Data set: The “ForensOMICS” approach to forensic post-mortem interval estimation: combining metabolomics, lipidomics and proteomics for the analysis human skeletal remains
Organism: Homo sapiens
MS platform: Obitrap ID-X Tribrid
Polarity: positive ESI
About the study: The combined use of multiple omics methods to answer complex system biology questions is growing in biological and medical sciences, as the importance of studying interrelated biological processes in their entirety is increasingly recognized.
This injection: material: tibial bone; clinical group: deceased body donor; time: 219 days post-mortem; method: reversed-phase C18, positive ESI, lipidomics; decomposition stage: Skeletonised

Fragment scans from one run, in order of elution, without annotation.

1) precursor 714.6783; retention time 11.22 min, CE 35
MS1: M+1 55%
# big peaks, > 40 %
169.8292,254.0686,194.1369,223.9965

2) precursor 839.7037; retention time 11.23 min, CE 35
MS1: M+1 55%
# big peaks, > 40 %
411.3386
# mid-size peaks, 10–40 %
160.0762
# small peaks, ≤ 10 %
165.0914

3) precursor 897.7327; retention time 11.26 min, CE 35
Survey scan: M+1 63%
# big peaks, > 40 %
470.3706,469.3671,165.0913
# small peaks, ≤ 10 %
238.9506,284.1578,135.8610,197.9698,126.9047,223.7556,110.0394

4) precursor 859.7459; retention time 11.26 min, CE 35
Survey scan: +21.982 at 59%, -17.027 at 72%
# big peaks, > 40 %
430.3779,165.0913,431.3804,429.3741
# mid-size peaks, 10–40 %
166.0946,205.1227,859.7521,164.1157
# small peaks, ≤ 10 %
600.4464,391.3593

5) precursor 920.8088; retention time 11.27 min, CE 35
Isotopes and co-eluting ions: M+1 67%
# big peaks, > 40 %
429.3740
# mid-size peaks, 10–40 %
165.0912
# small peaks, ≤ 10 %
601.5210,603.5345,163.1118,205.1227,133.0861,191.1068,605.5522

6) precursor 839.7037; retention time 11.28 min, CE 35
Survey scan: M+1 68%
# big peaks, > 40 %
411.3384
# mid-size peaks, 10–40 %
160.0758
# small peaks, ≤ 10 %
165.0912,839.7023

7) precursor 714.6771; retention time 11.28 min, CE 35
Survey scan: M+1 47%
# big peaks, > 40 %
714.6818,283.2653,89.0601,662.7369

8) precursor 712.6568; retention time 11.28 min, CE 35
# big peaks, > 40 %
89.0604,133.0871
# mid-size peaks, 10–40 %
177.1131,95.0863,117.0919,98.9269,221.1406,390.3310,240.2047,96.9242

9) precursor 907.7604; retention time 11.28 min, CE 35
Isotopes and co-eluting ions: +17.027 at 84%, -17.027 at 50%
# big peaks, > 40 %
165.0912,874.7358,550.4361,549.4312
# mid-size peaks, 10–40 %
133.0862,856.7249,345.8156,658.0872,326.9024,216.1580

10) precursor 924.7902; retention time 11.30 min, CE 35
# big peaks, > 40 %
791.6929,133.0860,877.6804,607.6005,165.0917,331.7402,805.0320,349.2873,262.9252,640.2443

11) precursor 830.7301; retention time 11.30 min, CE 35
# big peaks, > 40 %
785.7119,533.4583,614.7498,545.4567,598.2285,605.4005,302.2459,201.1770,827.2997,168.1812

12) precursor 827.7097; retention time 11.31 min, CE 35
# big peaks, > 40 %
399.3386
# mid-size peaks, 10–40 %
399.3721,165.0912,160.0763,396.8912,385.3624,314.9502
# small peaks, ≤ 10 %
553.7931,352.4017,721.0658

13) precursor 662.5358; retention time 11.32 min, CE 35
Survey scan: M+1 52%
# big peaks, > 40 %
662.5345
# small peaks, ≤ 10 %
201.1298,120.0902,634.8673,470.1056,120.8358,597.6917,183.7948,229.0007,89.0598

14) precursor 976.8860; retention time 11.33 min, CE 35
# big peaks, > 40 %
264.2697,281.8675,833.8475,794.1384,744.8676,548.5050,461.9430,152.1469,237.0604,198.0786

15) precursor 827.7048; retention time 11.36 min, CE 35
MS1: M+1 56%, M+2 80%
# big peaks, > 40 %
399.3383
# mid-size peaks, 10–40 %
160.0760
# small peaks, ≤ 10 %
165.0914,240.2691,827.7020

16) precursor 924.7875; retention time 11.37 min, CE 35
# big peaks, > 40 %
133.0862,493.3888,131.9440,123.1170,209.8262,145.1018

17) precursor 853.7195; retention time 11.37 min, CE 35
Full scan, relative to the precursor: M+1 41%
# big peaks, > 40 %
425.3541
# mid-size peaks, 10–40 %
160.0758
# small peaks, ≤ 10 %
165.0912,853.7126

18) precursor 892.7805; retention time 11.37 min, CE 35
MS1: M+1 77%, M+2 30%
# big peaks, > 40 %
829.7088,299.1283
# mid-size peaks, 10–40 %
563.4108,550.4028,165.0912
# small peaks, ≤ 10 %
284.1048,285.1125,619.5312,297.1125,151.0755

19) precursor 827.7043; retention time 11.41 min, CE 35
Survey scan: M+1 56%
# big peaks, > 40 %
399.3384
# mid-size peaks, 10–40 %
160.0761
# small peaks, ≤ 10 %
165.0914

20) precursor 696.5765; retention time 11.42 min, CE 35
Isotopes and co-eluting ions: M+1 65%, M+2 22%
# big peaks, > 40 %
696.5760
# small peaks, ≤ 10 %
89.0597,95.0855,230.1216,116.0882,389.8545,442.3133,326.2162,488.1533,209.0732

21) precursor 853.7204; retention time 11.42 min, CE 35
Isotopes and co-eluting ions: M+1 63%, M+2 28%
# big peaks, > 40 %
425.3543
# mid-size peaks, 10–40 %
160.0761
# small peaks, ≤ 10 %
165.0914,853.7144

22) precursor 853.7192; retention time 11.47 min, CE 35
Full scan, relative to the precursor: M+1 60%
# big peaks, > 40 %
425.3541
# small peaks, ≤ 10 %
160.0758,165.0912,761.6271

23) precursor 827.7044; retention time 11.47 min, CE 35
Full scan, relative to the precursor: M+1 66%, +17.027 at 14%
# big peaks, > 40 %
399.3383
# small peaks, ≤ 10 %
165.0912,160.0758,827.7038

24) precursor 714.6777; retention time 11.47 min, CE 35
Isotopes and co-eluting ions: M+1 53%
# big peaks, > 40 %
696.6186,430.3181
# mid-size peaks, 10–40 %
299.2601,89.0602,681.9523,604.1270,431.3883,410.8026,171.1471
# small peaks, ≤ 10 %
374.6765

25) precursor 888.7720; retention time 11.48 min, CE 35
# big peaks, > 40 %
165.0913,460.3796,133.0860,807.7804,649.4193,403.3582,415.7830,690.4858,780.8118,273.7658

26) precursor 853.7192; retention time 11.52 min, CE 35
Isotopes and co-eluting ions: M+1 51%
# big peaks, > 40 %
425.3542
# mid-size peaks, 10–40 %
160.0759,165.0912
# small peaks, ≤ 10 %
761.6321,266.2848,427.3694

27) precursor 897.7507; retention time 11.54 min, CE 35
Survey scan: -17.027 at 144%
# big peaks, > 40 %
897.7455
# mid-size peaks, 10–40 %
469.3668
# small peaks, ≤ 10 %
600.5086,437.1962,418.4070,615.5035,199.1372,773.3802,219.0362,103.9490

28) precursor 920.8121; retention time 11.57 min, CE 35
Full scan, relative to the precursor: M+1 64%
# big peaks, > 40 %
429.3742,165.0912
# small peaks, ≤ 10 %
857.7374,920.8201,177.1126,177.0913,133.0859,733.4313,843.7318,875.7625

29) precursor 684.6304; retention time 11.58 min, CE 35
# big peaks, > 40 %
369.3532
# mid-size peaks, 10–40 %
667.5375,173.4579,666.6408,429.0897
# small peaks, ≤ 10 %
359.0306,173.4671,369.3280,355.0714,639.5553

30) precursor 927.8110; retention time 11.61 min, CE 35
# big peaks, > 40 %
572.2062,696.2155,787.6172,486.2495,467.2013,436.9190,243.1143,162.0868,170.8368,107.0278

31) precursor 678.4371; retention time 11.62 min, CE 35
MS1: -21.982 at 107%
# big peaks, > 40 %
678.4366
# mid-size peaks, 10–40 %
262.0688
# small peaks, ≤ 10 %
602.1577,87.9282,307.9688,340.0566,183.1905,530.0474,430.9840,604.4646

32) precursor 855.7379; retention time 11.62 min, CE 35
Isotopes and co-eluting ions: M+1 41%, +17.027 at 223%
# big peaks, > 40 %
427.3698
# mid-size peaks, 10–40 %
855.7355,165.0910
# small peaks, ≤ 10 %
160.0758,774.7306,250.7155,613.4847,493.8359,320.8292,312.0634

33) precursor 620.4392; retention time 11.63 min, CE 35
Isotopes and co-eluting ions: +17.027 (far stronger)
# big peaks, > 40 %
620.4418,603.4117
# mid-size peaks, 10–40 %
133.0861,89.0598,233.1908,277.2168,177.1126,490.8078,491.2864,121.0648

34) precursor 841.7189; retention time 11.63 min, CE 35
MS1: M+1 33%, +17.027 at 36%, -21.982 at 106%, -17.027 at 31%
# big peaks, > 40 %
413.3542
# mid-size peaks, 10–40 %
160.0759
# small peaks, ≤ 10 %
165.0912,841.7228

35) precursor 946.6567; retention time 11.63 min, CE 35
# big peaks, > 40 %
574.1518,229.0089,150.1718,145.0732,162.8865,115.0443

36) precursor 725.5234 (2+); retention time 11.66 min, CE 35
# big peaks, > 40 %
173.4608
# mid-size peaks, 10–40 %
133.0861,177.1122
# small peaks, ≤ 10 %
718.0114,394.5126,959.8351,895.6079,1424.0187,306.2260,847.5945

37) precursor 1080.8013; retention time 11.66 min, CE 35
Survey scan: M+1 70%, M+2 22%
# big peaks, > 40 %
133.0859,757.9822,687.8105,507.1280,1040.3898,951.5911,287.9322,334.9509,113.9714
# mid-size peaks, 10–40 %
112.1349

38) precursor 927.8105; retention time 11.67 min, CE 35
# big peaks, > 40 %
909.8540,320.0382,705.0316,302.7771,352.7203,283.0298,354.4337,175.9453,205.1250,183.9888

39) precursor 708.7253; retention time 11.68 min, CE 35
# big peaks, > 40 %
495.2717,663.4606,690.7203,439.2084,607.3976,551.3345,383.1456
# mid-size peaks, 10–40 %
327.0816,368.3938,708.7294

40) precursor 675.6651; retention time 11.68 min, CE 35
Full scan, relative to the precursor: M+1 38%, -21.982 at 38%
# big peaks, > 40 %
675.6650
# small peaks, ≤ 10 %
89.0597,390.4689,349.2879,645.0239,126.9658,113.0334,315.9617,299.1271

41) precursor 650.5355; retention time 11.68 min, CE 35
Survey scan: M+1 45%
# big peaks, > 40 %
650.5347
# small peaks, ≤ 10 %
89.0598,193.8914,101.8938,334.0153,639.7390,556.7210,436.1686,524.8139,133.0858

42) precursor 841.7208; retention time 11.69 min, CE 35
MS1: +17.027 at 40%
# big peaks, > 40 %
413.3543
# small peaks, ≤ 10 %
165.0912,160.0759,649.6880,252.9662,194.2020,143.1634,187.8843,101.8694

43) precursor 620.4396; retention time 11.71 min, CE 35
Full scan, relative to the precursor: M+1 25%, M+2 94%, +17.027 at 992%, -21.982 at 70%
# big peaks, > 40 %
620.4418,89.0599
# mid-size peaks, 10–40 %
133.0863,603.4141,277.2168,121.0652,177.1129,227.2008,233.1896,357.4009

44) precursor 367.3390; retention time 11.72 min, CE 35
# big peaks, > 40 %
367.3372,206.0712,132.1745,330.9895,241.9464,99.9875,213.2404
# mid-size peaks, 10–40 %
71.0624

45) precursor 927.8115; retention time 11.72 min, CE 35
# big peaks, > 40 %
909.8524
# mid-size peaks, 10–40 %
722.8204,391.6776,293.9825,293.7567,214.9066,204.1285,131.0537,153.9899,106.0485

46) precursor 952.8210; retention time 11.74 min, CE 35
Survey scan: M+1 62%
# big peaks, > 40 %
165.0913
# mid-size peaks, 10–40 %
432.7619,245.1201,177.8082,194.8738,122.9803,144.0572

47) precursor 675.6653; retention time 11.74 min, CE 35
# big peaks, > 40 %
675.6636
# small peaks, ≤ 10 %
89.0598,534.4846,547.4525,390.0084,256.7381,130.8779,562.7354,318.2350,184.9021

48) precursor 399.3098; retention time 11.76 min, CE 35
# big peaks, > 40 %
399.3095
# mid-size peaks, 10–40 %
296.2950,71.0856,143.0689
# small peaks, ≤ 10 %
111.0441,320.8843,208.1787,309.1960,129.0549,373.7137

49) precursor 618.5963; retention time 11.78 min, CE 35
# big peaks, > 40 %
618.5994
# small peaks, ≤ 10 %
109.1074,89.0597,286.0317,186.1786,395.7523

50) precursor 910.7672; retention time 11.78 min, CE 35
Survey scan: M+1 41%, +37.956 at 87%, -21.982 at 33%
# big peaks, > 40 %
892.6545,197.0813,244.2340
# mid-size peaks, 10–40 %
633.5454,703.3917,636.5536,313.8440,212.7979,99.0780

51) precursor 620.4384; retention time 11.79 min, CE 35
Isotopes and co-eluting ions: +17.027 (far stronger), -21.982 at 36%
# big peaks, > 40 %
620.4428,89.0598,133.0861
# mid-size peaks, 10–40 %
277.2170,603.4106,239.1492,227.2008,233.1904,491.2856,177.1130

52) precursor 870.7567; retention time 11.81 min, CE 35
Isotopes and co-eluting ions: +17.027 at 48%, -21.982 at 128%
# big peaks, > 40 %
429.3733,165.0913,95.0856,853.7405,720.3847,447.3844,739.0536,574.4899
# mid-size peaks, 10–40 %
721.3033,460.7949

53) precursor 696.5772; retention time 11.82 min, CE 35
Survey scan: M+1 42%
# big peaks, > 40 %
696.5761
# small peaks, ≤ 10 %
679.5516,89.0597,95.0855,328.2307,354.7913,83.0855,662.5959,184.9978,315.8802

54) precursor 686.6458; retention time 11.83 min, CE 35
# big peaks, > 40 %
89.0598,133.0862,241.2174,83.0857
# mid-size peaks, 10–40 %
310.9560,650.0771,106.9744,147.9184,526.5745,177.1129

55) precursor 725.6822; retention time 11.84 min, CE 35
# big peaks, > 40 %
89.0604,133.0870
# mid-size peaks, 10–40 %
177.1137,87.0448,429.3785,85.1019,221.1402,117.0919,199.1268
# small peaks, ≤ 10 %
707.6790

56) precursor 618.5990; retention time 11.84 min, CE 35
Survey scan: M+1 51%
# big peaks, > 40 %
618.5984
# small peaks, ≤ 10 %
173.4560,173.4655

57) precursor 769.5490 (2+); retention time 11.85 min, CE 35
# big peaks, > 40 %
173.4636,133.0861,177.1126
# mid-size peaks, 10–40 %
173.4544,524.4755,496.4469,221.1385,769.5493,509.4591,523.4731

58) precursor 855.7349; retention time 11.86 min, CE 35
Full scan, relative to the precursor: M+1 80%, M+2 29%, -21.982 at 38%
# big peaks, > 40 %
427.3696
# mid-size peaks, 10–40 %
160.0758
# small peaks, ≤ 10 %
165.0912,268.3003

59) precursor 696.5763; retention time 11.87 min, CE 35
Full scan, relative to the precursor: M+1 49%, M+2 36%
# big peaks, > 40 %
696.5761
# small peaks, ≤ 10 %
679.5507,133.0862,89.0597,328.2320,95.0858,177.1120,81.0700,564.7950,326.2167

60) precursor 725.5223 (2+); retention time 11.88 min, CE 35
# big peaks, > 40 %
173.4576,133.0861,147.3639
# mid-size peaks, 10–40 %
147.3539,177.1125,221.1388,147.3729,147.3426,753.0486,173.4665

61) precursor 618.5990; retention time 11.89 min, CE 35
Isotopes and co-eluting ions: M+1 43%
# big peaks, > 40 %
618.5985
# small peaks, ≤ 10 %
173.4585

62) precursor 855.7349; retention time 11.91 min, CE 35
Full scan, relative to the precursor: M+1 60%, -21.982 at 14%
# big peaks, > 40 %
427.3696
# mid-size peaks, 10–40 %
160.0761
# small peaks, ≤ 10 %
165.0914,268.3005

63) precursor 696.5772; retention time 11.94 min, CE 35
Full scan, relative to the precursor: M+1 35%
# big peaks, > 40 %
696.5760
# small peaks, ≤ 10 %
89.0597,336.8858,95.0857,513.0229,326.2150,275.7069,386.4045,285.1612,408.1610

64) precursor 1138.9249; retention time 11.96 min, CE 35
# big peaks, > 40 %
266.2574,482.3761,217.0865,265.2544,357.3885,457.0594,259.7227,352.3910,140.9612,143.9952

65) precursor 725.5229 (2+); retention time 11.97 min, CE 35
# big peaks, > 40 %
173.4617,133.0861,177.1125
# mid-size peaks, 10–40 %
717.5099,725.5268
# small peaks, ≤ 10 %
341.3417,148.0789,309.1932,1212.9008,835.0309

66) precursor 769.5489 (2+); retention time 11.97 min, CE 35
# big peaks, > 40 %
524.4768,173.4621,496.4455,133.0860,495.4423
# mid-size peaks, 10–40 %
177.1126,523.4735,552.5089,769.5483,221.1387

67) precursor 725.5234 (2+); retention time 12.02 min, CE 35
# big peaks, > 40 %
173.4598,133.0860
# mid-size peaks, 10–40 %
221.1386,177.1125,725.5197,385.3708,341.3420,916.5685
# small peaks, ≤ 10 %
309.1919,872.5387

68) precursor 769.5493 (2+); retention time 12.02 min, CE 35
# big peaks, > 40 %
133.0861,173.4580,751.6956,177.1123
# mid-size peaks, 10–40 %
496.4455,524.4774,221.1387,283.1749,297.3158,1310.1685

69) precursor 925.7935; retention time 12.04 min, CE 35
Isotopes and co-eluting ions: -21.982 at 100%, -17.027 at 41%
# big peaks, > 40 %
165.0913,600.5094,633.8521,925.8054,497.8738,413.3697,283.9088,180.1370,265.8864,128.0005

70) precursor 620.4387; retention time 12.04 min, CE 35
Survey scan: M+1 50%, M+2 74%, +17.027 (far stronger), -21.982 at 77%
# big peaks, > 40 %
620.4423,89.0597
# mid-size peaks, 10–40 %
133.0859,277.2166,603.4121,177.1124,233.1899,227.2013,239.1487,454.7055

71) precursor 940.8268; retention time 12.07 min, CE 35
# big peaks, > 40 %
940.8146,655.2897,365.2167,447.8501,759.5970,283.9290,156.1313

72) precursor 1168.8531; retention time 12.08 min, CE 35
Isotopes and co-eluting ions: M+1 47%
# big peaks, > 40 %
381.1388,1071.8777,425.9666,451.1322,812.7255,228.2025,1141.7054,190.9206,152.9500

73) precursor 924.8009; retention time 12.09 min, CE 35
# big peaks, > 40 %
627.5369,165.0912
# mid-size peaks, 10–40 %
601.5203,599.5048,625.5208,808.5363,444.0910,133.0859,723.2032,208.8235

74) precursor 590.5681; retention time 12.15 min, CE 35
# big peaks, > 40 %
590.5679
# small peaks, ≤ 10 %
89.0598,353.4080,195.1225,508.7174,94.9843,90.0355

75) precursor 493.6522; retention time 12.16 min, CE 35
# big peaks, > 40 %
89.0599,133.0862,207.8344,311.8558,122.9521,73.9384,89.8668,91.0190

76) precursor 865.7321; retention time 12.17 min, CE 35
# big peaks, > 40 %
865.7270
# mid-size peaks, 10–40 %
419.3526,165.0910,420.3578,133.0861
# small peaks, ≤ 10 %
177.1125,617.8666,343.3396,830.7079,737.7305

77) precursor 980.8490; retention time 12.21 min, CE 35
# big peaks, > 40 %
980.8410,762.4701,665.4155,165.0914,582.4375,690.6624,314.0786,369.3506,206.0437,210.9864

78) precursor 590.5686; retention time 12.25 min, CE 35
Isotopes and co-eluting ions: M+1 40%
# big peaks, > 40 %
590.5676
# small peaks, ≤ 10 %
344.6978,103.0394,350.8515,165.0908,274.8123,89.0598,176.1272

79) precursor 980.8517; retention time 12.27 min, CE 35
# big peaks, > 40 %
959.3341,515.8615,248.0565,164.1243,218.0285,165.0907,243.0489,170.2043,150.9890,113.0458

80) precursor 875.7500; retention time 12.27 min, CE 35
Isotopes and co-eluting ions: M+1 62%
# big peaks, > 40 %
165.0914,429.3740
# small peaks, ≤ 10 %
205.1227,447.3849,137.0964

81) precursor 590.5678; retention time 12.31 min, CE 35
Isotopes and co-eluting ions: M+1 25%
# big peaks, > 40 %
590.5674
# small peaks, ≤ 10 %
172.9233,296.1935,83.9293,107.9889

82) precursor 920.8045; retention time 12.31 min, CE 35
# big peaks, > 40 %
165.0914,429.3740
# small peaks, ≤ 10 %
430.3769,447.3843,205.1228,163.1122,191.1073,166.0948,137.0965

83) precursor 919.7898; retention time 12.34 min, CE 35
# big peaks, > 40 %
165.0914,429.3740
# small peaks, ≤ 10 %
205.1226,447.3850,166.0945,430.3777,179.1075,163.1120,177.0909,137.0961

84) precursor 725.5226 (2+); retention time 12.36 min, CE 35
# big peaks, > 40 %
173.4643,173.4548,133.0861
# mid-size peaks, 10–40 %
177.1123,134.0894,928.3181,283.1749,377.2614,519.9536,1354.9005

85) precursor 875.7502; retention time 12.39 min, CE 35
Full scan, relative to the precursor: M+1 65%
# big peaks, > 40 %
165.0914,429.3741
# mid-size peaks, 10–40 %
576.5079,575.5046,604.5395
# small peaks, ≤ 10 %
603.5363,205.1228,447.3849,163.1122,95.0857

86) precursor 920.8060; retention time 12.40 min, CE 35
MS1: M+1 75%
# big peaks, > 40 %
165.0914,429.3753
# mid-size peaks, 10–40 %
430.3787,166.0947
# small peaks, ≤ 10 %
853.7324,205.1228,447.3863,191.1073,137.0964,601.9371

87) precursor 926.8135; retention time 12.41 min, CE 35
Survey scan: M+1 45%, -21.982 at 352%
# big peaks, > 40 %
346.2973,251.1318,500.8347,779.6638,878.9713,616.5271,390.4065,211.2003,211.0888,159.8656

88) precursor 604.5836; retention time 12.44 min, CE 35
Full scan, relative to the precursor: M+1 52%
# big peaks, > 40 %
604.5835
# small peaks, ≤ 10 %
264.2686,133.0856,288.2675

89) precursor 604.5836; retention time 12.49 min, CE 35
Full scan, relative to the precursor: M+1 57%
# big peaks, > 40 %
105.1377,513.7255,587.1354,362.7752,231.0969,104.9197,102.8655

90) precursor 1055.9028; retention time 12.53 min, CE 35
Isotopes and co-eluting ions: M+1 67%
# big peaks, > 40 %
786.6127,421.2024,477.2651,422.2057,271.0969,478.2684,534.3307
# mid-size peaks, 10–40 %
533.3274,375.1968,785.6098

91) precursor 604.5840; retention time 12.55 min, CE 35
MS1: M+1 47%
# big peaks, > 40 %
604.5829
# small peaks, ≤ 10 %
173.4611

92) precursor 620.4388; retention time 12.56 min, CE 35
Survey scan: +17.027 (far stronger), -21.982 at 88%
# big peaks, > 40 %
620.4434,89.0599,603.4110,133.0861
# mid-size peaks, 10–40 %
227.2015,277.2170,491.2868,239.1485,233.1898,413.8277

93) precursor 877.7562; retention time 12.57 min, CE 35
# big peaks, > 40 %
165.0914,166.0947
# mid-size peaks, 10–40 %
430.3782,431.3820,429.3751
# small peaks, ≤ 10 %
578.5211,577.5139,603.5292,604.5347,133.0861

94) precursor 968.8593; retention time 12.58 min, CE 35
# big peaks, > 40 %
428.7249,282.1551,705.9928,260.1212,529.3748,313.1347,140.8522,122.9711,122.0721,114.9562

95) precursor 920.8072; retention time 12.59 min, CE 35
# big peaks, > 40 %
165.0914,429.3738
# small peaks, ≤ 10 %
447.3852,137.0963,133.0862,430.3779,205.1229,95.0856,177.1123,163.1119

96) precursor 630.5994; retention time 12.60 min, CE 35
# big peaks, > 40 %
630.5987
# small peaks, ≤ 10 %
89.0597,264.2694,133.0859,177.1121,320.8818,181.0935,415.2605,181.0850,218.7523

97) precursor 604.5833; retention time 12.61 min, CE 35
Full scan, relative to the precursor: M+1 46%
# big peaks, > 40 %
604.5829
# small peaks, ≤ 10 %
173.4604

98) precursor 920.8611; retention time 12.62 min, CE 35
# big peaks, > 40 %
165.0914,429.3739
# small peaks, ≤ 10 %
205.1227,447.3855,137.0963,163.1122,191.1073,430.3778

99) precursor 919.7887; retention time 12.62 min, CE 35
# big peaks, > 40 %
165.0914,429.3748
# small peaks, ≤ 10 %
550.4364,549.4329,205.1225,447.3864,177.0914,874.7422,163.1119,431.4055

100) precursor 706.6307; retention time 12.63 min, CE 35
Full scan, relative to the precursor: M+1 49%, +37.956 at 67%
# big peaks, > 40 %
706.6307
# small peaks, ≤ 10 %
295.2962,294.8784,496.3407,98.0552,401.9907,143.0799,318.6897,442.9520,309.3529

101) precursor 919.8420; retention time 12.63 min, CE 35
# big peaks, > 40 %
165.0914,429.3752
# small peaks, ≤ 10 %
550.4366,447.3829,549.4329,205.1230,875.9382,880.5632,534.4011,570.5463

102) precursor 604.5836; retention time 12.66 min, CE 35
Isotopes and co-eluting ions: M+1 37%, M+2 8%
# big peaks, > 40 %
604.5830
# small peaks, ≤ 10 %
173.4562,173.4657

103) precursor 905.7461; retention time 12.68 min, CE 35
# big peaks, > 40 %
905.7593
# mid-size peaks, 10–40 %
702.2740,311.9046,379.0833,840.7574,499.7278,386.7577,114.9361,102.1391
# small peaks, ≤ 10 %
96.9866

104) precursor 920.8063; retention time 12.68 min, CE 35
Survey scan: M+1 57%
# big peaks, > 40 %
165.0913,429.3738
# small peaks, ≤ 10 %
447.3850,430.3771,166.0947,205.1228,137.0963,163.1122

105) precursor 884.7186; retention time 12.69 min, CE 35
# big peaks, > 40 %
387.6688,227.2007,195.1179,245.7510,109.1009,176.0971,116.1170,114.0688

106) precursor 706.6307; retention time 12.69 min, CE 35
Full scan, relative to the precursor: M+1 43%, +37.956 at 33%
# big peaks, > 40 %
706.6306
# small peaks, ≤ 10 %
89.0599,524.4263,656.5762,216.2401

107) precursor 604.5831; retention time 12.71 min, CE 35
# big peaks, > 40 %
604.5838
# small peaks, ≤ 10 %
177.1272,260.7783,529.7410,374.9662,80.9772,226.1456,276.0579,463.9911,470.9250

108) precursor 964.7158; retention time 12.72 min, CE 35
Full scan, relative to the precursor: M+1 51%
# big peaks, > 40 %
469.3687,935.1361,180.0949,187.1589
# mid-size peaks, 10–40 %
133.0862,157.9325,118.9733,111.1281,101.1110,107.0168

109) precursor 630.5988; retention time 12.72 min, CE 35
# big peaks, > 40 %
630.5992
# small peaks, ≤ 10 %
133.0861,89.0597,417.2606,256.8355,264.2690,130.9124

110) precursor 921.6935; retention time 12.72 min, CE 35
# big peaks, > 40 %
165.0913
# mid-size peaks, 10–40 %
430.3783,429.3748,166.0947
# small peaks, ≤ 10 %
205.1227,447.3847,191.1070,448.3877,133.0860,163.1124

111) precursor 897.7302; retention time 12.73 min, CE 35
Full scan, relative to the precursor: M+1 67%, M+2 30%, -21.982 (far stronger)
# big peaks, > 40 %
469.3664
# small peaks, ≤ 10 %
451.3561,897.7314,203.0681

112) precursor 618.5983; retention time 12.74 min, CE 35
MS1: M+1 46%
# big peaks, > 40 %
618.5984
# small peaks, ≤ 10 %
375.4395,208.7962,76.9408,389.2243

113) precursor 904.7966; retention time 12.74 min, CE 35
# big peaks, > 40 %
161.0964,203.1071
# mid-size peaks, 10–40 %
529.4637,217.1592,133.0860
# small peaks, ≤ 10 %
259.1704,887.6699,341.3426,219.1753,177.1122

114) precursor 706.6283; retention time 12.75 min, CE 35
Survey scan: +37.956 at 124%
# big peaks, > 40 %
706.6307
# small peaks, ≤ 10 %
660.4053,366.9491,574.9997,245.1592,97.9939,142.1389,89.0602,285.2052,81.1032

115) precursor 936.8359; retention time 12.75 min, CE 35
# big peaks, > 40 %
165.0912,429.3731,166.0944,430.3776
# mid-size peaks, 10–40 %
431.3823,642.4815,450.2483,500.9718,426.6598,293.2578

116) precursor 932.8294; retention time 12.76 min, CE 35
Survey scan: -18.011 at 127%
# big peaks, > 40 %
161.0961,504.5378,549.0363,724.5995,621.0496,226.1093,358.8407,177.1125,132.0233,103.1407

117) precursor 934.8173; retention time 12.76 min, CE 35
# big peaks, > 40 %
165.0914,429.3750
# small peaks, ≤ 10 %
443.3542,488.5025,447.3850,430.3784,205.1228,505.5121,360.8884,586.1263

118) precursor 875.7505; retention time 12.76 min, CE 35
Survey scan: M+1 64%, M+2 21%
# big peaks, > 40 %
165.0914,429.3740
# small peaks, ≤ 10 %
205.1228,447.3849,163.1121,191.1072,137.0964,177.0914
